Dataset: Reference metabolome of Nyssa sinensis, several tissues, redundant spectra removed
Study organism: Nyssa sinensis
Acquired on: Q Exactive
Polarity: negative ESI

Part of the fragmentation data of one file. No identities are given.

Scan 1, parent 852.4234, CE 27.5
61.988 1.000

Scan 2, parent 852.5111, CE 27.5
61.988 1.000

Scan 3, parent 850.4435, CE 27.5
61.988 1.000

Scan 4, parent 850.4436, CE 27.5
61.988 1.000

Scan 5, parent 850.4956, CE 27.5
61.988 1.000

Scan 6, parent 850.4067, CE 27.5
61.988 1.000

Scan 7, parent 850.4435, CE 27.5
61.988 1.000

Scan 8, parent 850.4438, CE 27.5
61.988 1.000

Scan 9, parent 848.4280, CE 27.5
61.988 1.000

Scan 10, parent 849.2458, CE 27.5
449.145 0.077
433.077 0.100
300.027 0.071
257.082 0.146
191.056 1.000
187.076 0.102
93.034 0.042
85.029 0.078

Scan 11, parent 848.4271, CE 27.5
61.988 1.000

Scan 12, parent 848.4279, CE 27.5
61.988 1.000

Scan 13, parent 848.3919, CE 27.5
61.988 1.000

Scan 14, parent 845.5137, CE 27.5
782.518 0.052
61.988 1.000

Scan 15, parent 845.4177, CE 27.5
89.024 0.045
88.988 1.000
60.993 0.191

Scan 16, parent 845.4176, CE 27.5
209.118 0.040
88.988 1.000
61.988 0.141
60.993 0.190

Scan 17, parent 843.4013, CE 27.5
89.024 0.054
88.988 1.000
60.993 0.173

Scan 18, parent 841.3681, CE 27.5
117.929 0.050
117.019 0.041
116.929 1.000
99.926 0.127

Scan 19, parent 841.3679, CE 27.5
117.929 0.058
116.929 1.000
99.926 0.128

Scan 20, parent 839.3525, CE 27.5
117.929 0.055
116.929 1.000
99.926 0.130

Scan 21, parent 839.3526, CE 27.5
117.929 0.056
116.929 1.000
99.926 0.133

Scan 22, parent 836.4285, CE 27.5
61.988 1.000

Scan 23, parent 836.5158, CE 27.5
61.988 1.000

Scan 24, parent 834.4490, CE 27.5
61.988 1.000

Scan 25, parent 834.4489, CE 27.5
61.988 1.000

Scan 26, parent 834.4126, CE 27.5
61.988 1.000

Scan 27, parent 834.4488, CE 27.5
61.988 1.000

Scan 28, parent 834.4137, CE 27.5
61.988 1.000

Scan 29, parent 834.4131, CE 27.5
61.988 1.000

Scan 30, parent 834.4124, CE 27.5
61.988 1.000

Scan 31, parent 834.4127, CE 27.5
61.988 1.000

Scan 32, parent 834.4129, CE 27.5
61.988 1.000

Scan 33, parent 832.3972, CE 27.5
61.988 1.000

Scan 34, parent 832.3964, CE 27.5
61.988 1.000

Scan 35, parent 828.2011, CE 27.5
474.106 0.051
353.087 0.203
192.059 0.051
191.056 1.000
179.035 0.063
135.045 0.077
85.029 0.065

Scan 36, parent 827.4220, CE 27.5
827.422 0.408
504.341 0.086
503.338 0.494
324.080 0.051
323.077 0.666
195.066 0.057
191.056 0.098
179.035 0.125
165.056 0.063
162.028 0.049
161.024 1.000
150.032 0.071
135.045 0.110
133.030 0.222

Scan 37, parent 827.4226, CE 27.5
827.422 0.357
504.341 0.068
503.338 0.453
324.081 0.049
323.077 0.589
195.066 0.063
191.056 0.101
179.035 0.116
165.056 0.066
162.028 0.042
161.024 1.000
150.032 0.077
135.045 0.134
133.030 0.214

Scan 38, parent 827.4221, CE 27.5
827.422 0.354
504.341 0.053
503.338 0.346
485.327 0.112
453.300 0.042
324.080 0.057
323.077 0.743
179.035 0.116
162.028 0.043
161.024 1.000
135.045 0.113
133.030 0.215

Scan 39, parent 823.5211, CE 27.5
292.200 0.099
291.197 1.000
247.207 0.043
195.139 0.098
111.082 0.159

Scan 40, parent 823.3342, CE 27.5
823.333 0.548
755.290 0.043
236.926 0.067
235.919 0.050
225.007 0.048
209.118 0.108
196.895 0.388
180.900 0.141
179.892 0.286
178.884 0.107
172.955 0.044
152.996 0.277
116.929 0.418
115.921 0.320
99.926 0.143
96.970 0.048
94.981 0.045
80.965 0.229
78.959 1.000
61.988 0.149

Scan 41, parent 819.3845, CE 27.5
819.382 0.094
733.311 0.154
225.007 0.076
164.986 0.040
94.981 0.051
80.965 0.234
79.957 0.108
63.993 0.040
61.988 1.000

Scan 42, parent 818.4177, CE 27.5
61.988 1.000

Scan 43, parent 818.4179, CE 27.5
61.988 1.000

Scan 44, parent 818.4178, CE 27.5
61.988 1.000

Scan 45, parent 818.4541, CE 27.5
61.988 1.000

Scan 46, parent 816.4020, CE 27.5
61.988 1.000

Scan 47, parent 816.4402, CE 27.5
61.988 1.000

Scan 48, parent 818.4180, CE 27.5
61.988 1.000

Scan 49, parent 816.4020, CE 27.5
61.988 1.000

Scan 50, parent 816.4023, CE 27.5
61.988 1.000

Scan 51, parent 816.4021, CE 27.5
61.988 1.000
